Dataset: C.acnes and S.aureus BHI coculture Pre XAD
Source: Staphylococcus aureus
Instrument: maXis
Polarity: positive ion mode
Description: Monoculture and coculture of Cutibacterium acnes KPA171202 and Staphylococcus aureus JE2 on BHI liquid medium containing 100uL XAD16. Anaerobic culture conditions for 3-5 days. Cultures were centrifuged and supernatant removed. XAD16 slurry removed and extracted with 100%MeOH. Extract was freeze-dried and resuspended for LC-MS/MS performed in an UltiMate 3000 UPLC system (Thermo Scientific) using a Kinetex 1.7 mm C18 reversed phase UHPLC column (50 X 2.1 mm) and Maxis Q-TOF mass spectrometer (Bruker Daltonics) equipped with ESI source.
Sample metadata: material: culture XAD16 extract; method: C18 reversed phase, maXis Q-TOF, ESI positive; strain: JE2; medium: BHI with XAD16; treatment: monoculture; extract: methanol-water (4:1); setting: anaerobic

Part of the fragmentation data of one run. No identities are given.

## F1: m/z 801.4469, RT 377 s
133.0845 5
177.1147 4
195.1141 4
215.1302 4
229.1559 6
230.1104 5
244.1295 5
245.1168 6
263.1398 14
326.1986 4
344.1779 5
360.1894 100
361.1898 21
412.1847 9
452.1846 3
459.2594 5
519.2936 3
527.2802 3
537.3022 4
583.3155 4
638.3430 6
799.4764 22

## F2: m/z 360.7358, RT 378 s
121.0997 3
140.1418 35
147.0742 10
154.1562 19
157.1331 3
158.0434 3
162.1249 3
169.1322 9
170.1367 9
183.0684 4
185.0752 3
202.1026 6
227.1038 7
239.9976 3
244.1289 27
245.1309 4
250.1102 3
253.2262 100
254.1343 4
254.2325 12
281.2209 56
282.2271 9

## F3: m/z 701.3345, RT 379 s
133.0843 19
167.0795 6
177.1102 14
183.1481 5
212.1007 19
227.0624 8
229.1534 100
230.1091 8
230.1573 11
244.1305 8
245.0770 20
245.1121 12
288.1179 11
316.1107 27
428.2058 6
440.2480 21
441.2486 6
473.2738 8
474.2740 9
516.2034 7
534.2133 11
647.2953 7

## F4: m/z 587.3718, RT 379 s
129.0946 18
133.0853 100
143.0809 25
177.1117 54
183.1478 26
191.1263 18
227.1169 24
229.1553 36
230.1132 21
236.1366 17
240.1357 18
255.1131 36
263.1395 27
283.1069 45
286.1418 27
304.1482 76
326.2049 35
360.1698 42
361.1748 19
380.1621 20
558.0168 31
583.3217 23

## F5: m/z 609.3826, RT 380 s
102.0696 11
103.0752 14
116.0732 21
129.0925 16
133.0845 100
134.0888 17
147.1008 20
173.1150 11
175.0923 13
177.1113 75
191.1275 17
199.0904 19
211.1428 14
215.1455 15
221.1392 20
229.1534 32
230.1108 13
235.1546 12
283.1245 12
283.1717 16
349.1933 13
465.2723 13

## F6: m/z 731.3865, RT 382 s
133.0847 7
169.1331 19
177.1117 8
217.1286 8
227.1043 9
229.1547 42
245.1135 100
246.1178 8
338.1348 8
342.1783 9
344.1803 19
409.2055 9
437.2037 26
440.2556 15
455.2645 12
508.2723 7
536.2710 23
537.2798 14
583.3207 33
584.3240 13
635.3320 7
682.3894 7

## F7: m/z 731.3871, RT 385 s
133.0842 37
161.1196 13
169.1322 15
177.1115 24
197.1300 14
212.0999 17
215.1402 21
229.1543 56
230.1116 17
244.1309 25
245.1126 85
246.1171 17
267.1336 30
268.1405 13
366.2024 18
384.2151 66
385.2196 16
406.1949 100
437.2003 23
536.2751 16
583.3278 52
584.3362 21

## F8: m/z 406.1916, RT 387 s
210.0715 5
237.1208 6
307.1236 100
308.1261 12
406.1915 43

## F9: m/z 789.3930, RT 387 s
244.1271 2
307.1235 11
406.1911 100
407.1932 22
408.1927 3
428.2093 3

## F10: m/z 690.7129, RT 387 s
133.0844 50
147.1006 10
173.0963 8
177.1122 38
183.1160 9
212.1030 8
221.1381 13
227.0650 20
229.1545 57
230.1588 7
244.1311 7
245.1131 100
298.1021 10
342.1820 18
406.1941 19
440.2534 10
455.2639 13
534.2245 7
583.3250 36
584.3260 12
638.3432 10
647.2935 8

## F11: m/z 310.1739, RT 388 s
108.0701 4
120.0757 5
123.0549 16
125.1061 6
136.0583 8
137.0705 8
137.1066 21
153.1038 8
156.0851 6
164.0585 7
165.0742 7
165.1017 100
166.1035 17
166.1711 4
167.1174 4
180.1078 5
193.0673 6
193.0936 32
194.0948 6
211.1494 4
264.1810 7
310.1754 26

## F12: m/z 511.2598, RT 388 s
130.0648 10
133.0871 3
158.0521 2
183.1517 2
227.1200 100
228.1242 12
229.1619 8
255.1191 84
256.1101 11
283.1156 19
284.0938 3
284.1217 3

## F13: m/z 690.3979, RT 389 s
120.0796 9
133.0844 57
147.1017 11
173.1135 9
177.1113 41
183.1474 11
191.1264 12
212.0971 10
221.1363 12
229.1519 100
230.1104 10
244.1246 10
245.1111 82
246.1153 9
342.1852 9
355.1545 9
406.1918 11
440.2466 19
455.2622 11
534.2027 16
583.3203 22
638.3472 9

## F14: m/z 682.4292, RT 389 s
116.0711 10
133.0847 100
134.0884 12
173.0930 11
173.1131 17
177.1113 65
180.1043 10
183.1462 17
188.1024 10
191.1272 23
211.1425 17
215.1353 11
229.1530 58
230.1096 19
244.1299 21
245.1110 15
283.1761 10
326.2033 15
327.1400 23
355.1350 14
406.1936 11
622.0258 23

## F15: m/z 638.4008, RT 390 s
101.0578 16
102.0712 11
129.0891 18
131.0688 16
133.0865 100
147.0788 11
147.1008 28
166.0990 12
177.1101 64
195.1228 18
219.1232 11
221.1435 11
229.1587 27
230.1154 14
239.1535 20
244.1312 50
246.1122 12
279.1919 12
329.1424 13
359.2067 11
583.3414 13
638.3975 26

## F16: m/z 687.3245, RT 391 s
116.0731 11
133.0870 76
166.0878 11
177.1123 61
178.1158 12
185.0900 12
188.1045 9
212.1024 34
221.1389 15
229.1539 100
230.1121 9
230.1589 12
244.1329 18
245.1139 19
343.1999 10
411.1917 14
440.2468 20
453.1636 12
471.1687 11
534.2090 16
553.3185 9
685.3959 11

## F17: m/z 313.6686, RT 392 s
98.0614 2
116.0688 10
136.0686 2
178.0627 7
188.0459 5
205.0682 3
206.0552 40
211.1582 2
217.0724 5
231.1184 3
255.1243 3
267.1524 2
273.1335 100
274.1358 21
275.1386 3
301.1292 12
302.1269 4

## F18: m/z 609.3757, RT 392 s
102.0685 10
124.0815 15
132.1008 8
133.0860 100
146.0929 15
147.1008 11
173.1166 16
175.0922 11
177.1109 59
180.1079 13
191.1275 13
199.0941 14
201.1207 9
221.1390 12
229.1557 12
235.1540 15
244.1295 10
279.1797 9
283.1762 13
451.2539 9
465.2774 8
495.2809 9

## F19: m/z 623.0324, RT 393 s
133.0858 11
177.1124 6
183.1487 12
211.1444 11
229.1538 6
273.1347 21
289.9430 7
301.1299 14
331.9526 13
351.9599 9
353.9552 5
393.9701 22
413.9767 14
415.9722 16
455.9870 20
457.9822 7
475.9947 19
477.9896 38
540.0068 100
541.0088 13
558.0154 34
623.0317 92

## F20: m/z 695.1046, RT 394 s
102.0676 17
129.0907 14
131.0871 8
132.1015 9
133.0853 100
147.0990 10
159.1003 10
173.1147 10
175.1142 11
177.1120 71
180.1051 12
183.1471 9
191.1291 15
195.1107 15
217.1358 9
221.1389 18
229.1545 21
235.1548 8
239.1497 9
283.1762 13
473.2766 17
583.3240 9

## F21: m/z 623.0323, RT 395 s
133.0864 13
177.1128 5
183.1499 10
229.1541 5
273.1351 17
289.9426 6
290.9266 5
301.1302 10
331.9533 12
351.9622 9
353.9530 5
393.9700 23
413.9763 16
415.9718 12
455.9882 20
457.9846 6
475.9932 24
477.9905 41
540.0052 94
541.0081 9
558.0157 34
623.0314 100

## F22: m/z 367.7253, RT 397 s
120.0778 6
130.0506 9
136.0741 2
147.0771 18
148.0805 3
152.1046 4
154.1213 100
155.1270 8
168.1404 4
169.1313 12
182.1165 76
183.1187 13
193.1438 3
197.1247 4
227.1032 10
244.1285 25
267.2033 30
268.2101 5
293.1892 3
295.2004 39
296.2051 8
306.1229 3

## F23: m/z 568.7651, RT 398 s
127.0852 8
133.0856 37
155.0831 10
169.0970 14
177.1117 22
186.1231 100
187.1273 11
191.1260 8
201.1230 26
214.1175 22
256.1278 8
266.1476 7
284.1247 64
285.1250 11
300.1555 8
312.1548 25
330.1655 12
369.2102 15
397.2066 39
398.2116 9
429.2356 9
496.2735 17

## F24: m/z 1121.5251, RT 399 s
133.0855 2
197.1288 3
230.1101 2
245.1116 6
337.2238 3
344.1777 6
365.2182 9
366.2150 3
383.2319 3
428.2290 2
455.2565 3
583.3170 3
584.3323 3
594.3242 7
595.3260 3
596.3378 2
781.4594 3
827.4086 3
1007.4821 3
1104.4962 8
1105.4993 7
1121.5227 100

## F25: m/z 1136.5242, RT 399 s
245.1130 9
284.1244 23
285.1290 9
369.2144 11
397.2066 58
429.2324 9
496.2778 27
497.2816 14
610.3195 28
611.3224 13
625.3171 18
709.3913 26
710.3870 9
825.4308 61
826.4377 31
838.4241 10
923.4108 87
924.4160 59
925.4149 13
1038.5518 37
1039.5409 14
1136.5154 100

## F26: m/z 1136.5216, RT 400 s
284.1215 20
397.2058 38
398.2127 11
496.2735 24
497.2359 9
527.2125 9
610.3182 26
611.3225 11
625.3143 16
626.3198 8
640.2892 9
709.3862 33
710.3931 13
825.4330 49
826.4324 21
838.4236 10
923.4100 95
924.4108 52
925.4130 13
1038.5439 25
1039.5518 10
1136.5255 100

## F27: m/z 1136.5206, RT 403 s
284.1234 28
369.2139 9
397.2088 38
398.2122 8
496.2779 31
497.2375 9
527.2097 8
610.3197 24
625.3235 16
640.2988 9
709.3865 24
710.3895 9
825.4344 61
826.4440 21
827.4385 9
838.4299 10
923.4140 100
924.4174 45
925.4114 18
1038.5436 21
1039.5494 10
1136.5258 94

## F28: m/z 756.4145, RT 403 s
129.1009 36
133.0846 86
176.0373 100
177.1111 64
200.1018 30
201.1219 63
219.0791 38
229.1190 37
229.1536 23
244.0940 31
247.0757 83
264.1005 67
286.1412 23
315.1300 33
344.1795 75
357.1219 23
375.1340 47
426.1592 23
472.1472 43
473.1308 24
490.1589 80
603.2444 28

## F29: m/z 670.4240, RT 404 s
102.0683 8
124.0808 11
129.0902 13
131.0864 15
133.0860 100
134.0889 8
146.0941 20
147.1010 14
153.1016 15
168.1066 8
173.1138 15
175.1133 13
177.1120 66
178.1158 7
180.1060 11
191.1277 15
195.1113 8
197.1296 8
202.1202 10
221.1380 13
235.1539 11
283.1759 7

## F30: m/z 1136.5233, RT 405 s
214.1174 8
284.1230 21
369.2109 8
397.2067 41
496.2742 32
497.2388 8
527.2105 10
610.3229 24
611.3225 10
625.3165 13
640.2912 8
709.3878 25
710.3928 11
825.4336 55
826.4387 29
827.4367 8
923.4111 100
924.4125 48
925.4203 10
1038.5391 23
1039.5459 14
1136.5195 100

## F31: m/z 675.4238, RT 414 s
102.0672 3
124.0822 3
129.0902 3
131.0881 4
133.0854 22
146.0931 4
147.1004 4
153.1021 3
168.1061 3
173.1012 2
175.0969 2
175.1119 3
177.1119 16
191.1276 5
195.1110 2
197.1268 2
221.1372 3
235.1514 2
239.1388 2
545.2910 5
656.3206 4
673.3477 100

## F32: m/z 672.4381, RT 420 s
102.0708 13
109.0764 11
124.0904 15
129.0984 20
131.1027 20
133.0951 100
147.1091 25
151.1005 11
158.0906 11
158.1068 12
168.1249 12
173.1203 33
175.1149 13
177.1279 59
180.1267 18
191.1459 26
195.1341 18
197.1489 16
199.1047 11
202.1249 11
221.1517 18
235.1727 13

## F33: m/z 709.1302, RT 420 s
129.0969 19
131.0922 14
133.0907 100
146.0983 15
147.1046 25
153.1061 10
168.1102 13
173.1043 16
173.1228 16
175.1187 15
177.1178 89
180.1099 19
191.1328 23
193.1140 9
195.1175 9
197.1348 10
199.0978 9
205.1462 9
221.1445 15
229.1607 15
235.1589 13
706.3656 9

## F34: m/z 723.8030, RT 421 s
101.0664 8
117.0948 8
124.0882 8
129.0962 15
131.0765 10
132.1071 10
133.0911 100
134.0919 10
147.1067 15
151.0917 8
153.1111 9
168.1154 8
173.1217 12
177.0850 12
177.1194 59
189.1199 11
191.1351 29
199.1051 9
215.1376 10
221.1427 15
235.1618 10
244.1513 8

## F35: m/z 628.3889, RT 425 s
97.0275 17
102.0699 21
109.0719 20
124.0826 25
131.0820 19
133.0848 100
147.1047 31
152.0517 31
153.1015 28
173.0985 32
175.1189 17
177.1142 99
179.1110 23
180.1078 17
191.1288 47
199.0852 21
205.1443 20
209.1358 18
211.1435 22
229.1521 29
478.1035 29
567.3430 16

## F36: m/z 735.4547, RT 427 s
103.0763 11
129.0880 11
131.0882 11
133.0853 100
138.0990 10
146.0952 16
147.1014 19
158.0932 15
168.1060 11
173.1011 15
175.1109 11
177.1129 68
180.1069 18
191.1257 24
195.1123 12
197.1268 11
202.1220 18
205.1462 10
209.1243 10
217.1274 11
221.1380 15
297.1911 9

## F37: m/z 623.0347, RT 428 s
102.0664 5
129.0909 4
133.0854 19
147.1015 4
177.1123 14
191.1256 4
269.9431 4
287.9484 4
291.9381 4
331.9539 12
351.9602 9
393.9689 21
413.9766 13
415.9711 9
455.9846 18
457.9807 5
475.9924 21
477.9858 30
540.0042 87
541.0045 10
558.0121 32
623.0287 100

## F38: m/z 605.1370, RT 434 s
101.0612 13
102.0647 17
116.0897 10
129.0932 15
131.0754 13
133.0843 100
134.0924 10
147.0993 26
153.0998 16
173.0953 20
173.1168 21
175.0993 11
177.1121 58
187.1116 11
191.1256 19
199.0958 17
205.1385 10
217.1314 10
221.1343 17
224.1299 10
229.1526 14
235.1502 13

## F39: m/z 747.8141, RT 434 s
103.0766 15
109.0780 8
129.0903 19
131.0731 12
131.0919 13
133.0862 100
134.0904 10
145.0911 10
147.1030 40
153.1037 11
161.1211 9
173.1158 12
175.1006 16
177.1146 70
182.1165 11
189.1136 8
191.1316 28
195.1200 9
221.1411 17
229.1568 10
231.1649 8
235.1541 16

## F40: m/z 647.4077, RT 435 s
117.0960 16
129.0983 18
131.0901 25
133.0875 100
147.1050 32
153.1094 13
173.1086 15
175.1156 13
177.1154 73
180.1080 13
187.1077 14
191.1317 33
199.0932 24
204.1387 14
205.1544 16
209.1313 14
221.1352 15
235.1610 28
253.1603 17
360.1944 13
421.2451 14
581.3460 13

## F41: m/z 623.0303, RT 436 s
133.0848 18
177.1104 10
191.1272 6
287.9460 5
289.9405 8
290.9261 5
331.9528 15
351.9596 10
393.9687 23
411.9828 5
413.9737 17
415.9709 12
455.9837 19
457.9786 5
475.9901 22
477.9876 41
478.9907 5
540.0032 100
541.0039 10
558.0132 32
559.0179 5
623.0291 77

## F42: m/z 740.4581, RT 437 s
117.0935 13
129.0939 17
131.0900 21
133.0869 100
138.0974 15
147.1036 35
165.1051 14
173.1024 26
173.1163 26
175.1119 15
177.1114 60
180.0900 15
180.1102 27
187.1163 16
191.1317 43
209.1288 18
215.1279 16
221.1384 17
229.1560 14
235.1572 17
473.2778 15
740.4526 22

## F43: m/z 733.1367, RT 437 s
101.0614 11
129.0944 15
131.0762 15
133.0870 100
146.0874 10
147.1000 23
153.0971 13
173.1151 12
177.1126 46
178.1151 16
182.1249 16
187.1170 13
191.1311 25
197.1293 13
202.1258 10
209.1237 10
215.1267 9
221.1362 17
231.1443 9
235.1580 15
245.1328 10
249.1730 11

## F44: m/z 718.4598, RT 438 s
101.0593 12
103.0804 15
129.0896 26
131.0915 20
133.0867 100
146.0905 13
147.0995 32
153.1011 15
173.1058 24
173.1195 26
175.1144 16
177.1123 52
191.1260 39
195.1118 12
199.0828 11
205.1427 11
217.1220 15
221.1403 20
235.1554 12
244.1268 12
279.1796 11
581.3326 11

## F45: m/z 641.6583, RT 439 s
103.0767 14
117.0905 10
129.0923 26
131.0873 25
133.0866 100
146.0941 11
147.0993 27
153.0961 10
158.0894 10
160.1106 10
171.0985 10
173.1057 19
175.1186 18
177.1165 51
187.1230 10
191.1287 24
195.1125 9
199.0998 11
205.1437 11
221.1382 11
229.1563 9
235.1446 10

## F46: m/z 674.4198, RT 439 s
101.0564 25
102.0612 13
109.0620 14
129.0888 29
131.0693 24
133.0806 100
138.0942 15
147.0798 15
147.1004 39
153.1004 18
160.1105 17
173.1160 22
175.1044 18
177.1062 74
187.1056 15
191.1220 40
202.1151 16
209.1198 15
217.1083 12
221.1399 16
223.1496 13
235.1476 15

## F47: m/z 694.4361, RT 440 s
117.0945 16
129.0895 14
131.0726 12
131.0875 18
133.0883 100
147.1067 34
151.0851 12
153.1033 15
158.0950 23
164.0914 11
173.1024 15
175.0878 12
175.1172 13
177.1163 63
180.1049 21
187.1126 15
191.1295 26
195.1165 11
202.0908 13
209.1297 11
230.1091 16
235.1593 11

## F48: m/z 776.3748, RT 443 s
133.0876 29
136.0562 19
136.0787 13
147.1192 10
159.0558 20
159.0797 23
177.1160 14
191.1362 12
203.0966 100
204.0815 10
204.1183 17
225.1113 10
225.1374 13
340.0934 12
340.1536 19
366.1418 21
383.1783 31
383.2465 10
411.1725 89
412.1720 16
412.2028 14
574.2708 12

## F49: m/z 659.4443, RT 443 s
102.0624 25
109.0768 17
117.0868 16
129.0887 19
131.0621 28
131.0931 22
133.0837 100
146.0790 17
147.1052 48
168.1059 16
173.0855 20
173.1256 24
175.1049 15
177.1139 50
178.1051 18
191.1158 41
195.1088 22
221.1463 20
231.1264 26
235.1361 21
245.1043 15
245.1270 16

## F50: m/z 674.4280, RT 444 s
124.0827 28
129.0933 20
131.0865 26
133.0873 100
146.0913 23
147.0898 71
151.0784 31
161.1138 22
173.0953 34
173.1111 28
175.0887 25
177.1077 93
191.1181 33
191.1479 30
199.0885 20
199.1065 30
202.1249 24
205.1315 23
209.1315 21
235.1479 27
275.1603 20
279.1570 20

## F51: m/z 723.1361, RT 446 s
103.0706 14
104.0851 12
129.0923 32
131.0879 17
133.0439 12
133.0902 100
134.0872 12
147.1091 56
161.1046 12
173.0901 14
173.1155 22
175.1108 22
177.1227 96
189.1023 12
189.1286 16
191.1373 51
197.1461 12
221.1337 19
230.1383 12
235.1634 25
333.1858 12
479.3119 12

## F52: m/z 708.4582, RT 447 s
129.0905 19
131.0911 12
133.0852 100
134.0907 8
147.1021 33
153.1007 18
161.1184 12
173.1164 22
177.1112 79
178.1148 10
180.1030 9
187.1122 9
191.1271 52
195.1193 12
197.1284 10
205.1412 9
221.1370 18
235.1530 11
244.1279 13
253.1511 11
465.2687 9
523.3004 8

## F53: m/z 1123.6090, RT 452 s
227.1182 13
295.1718 42
344.1856 93
392.1774 14
392.2257 39
454.2396 11
455.2441 11
455.2798 16
472.2411 25
473.2668 13
511.2957 27
539.3066 100
540.3039 27
583.3382 58
584.3365 21
652.3806 77
653.3887 39
654.3953 11
669.3686 11
780.4660 49
781.4509 13
926.5101 13

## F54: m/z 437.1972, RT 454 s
116.0809 18
119.0535 19
120.0940 27
126.0535 18
130.0610 22
135.0857 28
136.0906 49
137.0751 28
140.0879 17
147.0364 22
165.0939 17
171.0759 23
175.0427 18
212.9440 18
245.1814 25
246.9967 19
252.0837 28
259.1021 22
265.1674 18
303.0722 34
303.1398 100
434.9278 20

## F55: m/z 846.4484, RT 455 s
119.0857 46
120.0969 7
129.0489 3
129.0753 3
135.0466 3
135.0786 20
136.0872 3
147.0652 5
173.1130 3
217.1474 2
229.1556 3
235.1653 2
281.1399 26
282.1375 4
295.1279 4
415.2108 64
416.2154 17
417.2134 3
417.2399 3
437.0987 5
437.1913 100
438.2122 6

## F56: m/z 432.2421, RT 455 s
105.0769 11
107.0583 10
107.0875 38
113.0526 5
119.0965 100
120.0644 9
120.0884 8
120.1165 6
129.0494 9
130.0617 5
133.0302 11
133.0613 21
133.0730 25
135.0895 74
136.1072 15
137.0583 5
151.0794 6
207.1001 7
232.1268 7
233.1388 5
281.1457 7
432.2460 6

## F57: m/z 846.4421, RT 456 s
119.0817 100
120.0760 14
133.0839 12
133.1129 12
135.0757 29
135.0961 26
147.0343 9
176.1423 9
177.0999 10
220.1540 9
281.1087 19
281.1585 20
415.1506 28
415.2101 36
415.2491 39
415.2995 14
415.3332 11
416.1756 16
416.2606 14
437.0469 9
437.1592 74
437.2209 90

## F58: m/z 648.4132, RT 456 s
101.0625 18
103.0705 16
129.0946 40
133.0873 100
143.1080 15
147.1003 24
176.1210 14
177.0967 24
177.1236 42
191.1286 31
199.0835 14
202.1335 14
220.1514 14
221.1263 19
221.1526 16
244.1206 12
247.1315 13
249.1806 14
297.1765 13
435.2682 16
437.1985 22
581.3981 13

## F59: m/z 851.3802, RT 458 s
129.0898 6
133.0786 6
133.0968 13
147.0634 5
155.0884 4
169.1382 7
175.1203 4
177.1435 5
230.1183 4
245.1115 5
311.1986 6
402.1755 5
437.0835 25
437.1924 97
437.2126 100
438.0935 8
438.1290 9
438.1868 20
438.2182 25
439.1424 5
439.2253 4
439.2476 6

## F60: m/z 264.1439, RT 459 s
96.0778 5
103.0557 8
107.0545 6
107.0730 6
110.0683 7
120.0481 18
120.0847 100
121.0866 17
124.0848 5
131.0527 8
137.0718 5
166.0222 12
166.0654 5
166.0887 16

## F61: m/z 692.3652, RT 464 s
129.0839 24
133.0733 22
147.1027 22
161.1156 22
173.1302 19
177.1235 22
183.1648 21
199.0975 23
217.1533 27
220.1591 20
244.1326 31
245.1363 25
382.1919 24
383.1944 19
432.2320 20
435.2567 22
437.2200 21
495.2809 39
579.1900 25
579.2763 100
580.2903 64
581.3278 22

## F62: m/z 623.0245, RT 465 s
289.9519 5
329.9619 4
331.9628 11
349.9716 4
351.9672 7
353.9474 4
371.9740 4
373.9676 5
393.9724 25
395.9644 6
413.9869 14
415.9743 13
455.9914 17
457.9915 6
476.0017 22
477.9152 4
477.9935 34
540.0076 100
541.0093 11
558.0223 29
559.0301 4
623.0323 80

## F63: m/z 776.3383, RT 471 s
136.0779 11
147.0783 7
147.1060 10
159.0740 15
173.1180 7
176.1254 8
191.1253 8
197.1281 12
203.1020 100
204.0990 8
225.1271 13
229.1489 7
230.1112 7
244.1303 9
340.1469 11
366.1593 17
383.1933 18
411.1839 49
412.1907 22
413.1982 7
546.2535 10
574.2455 13
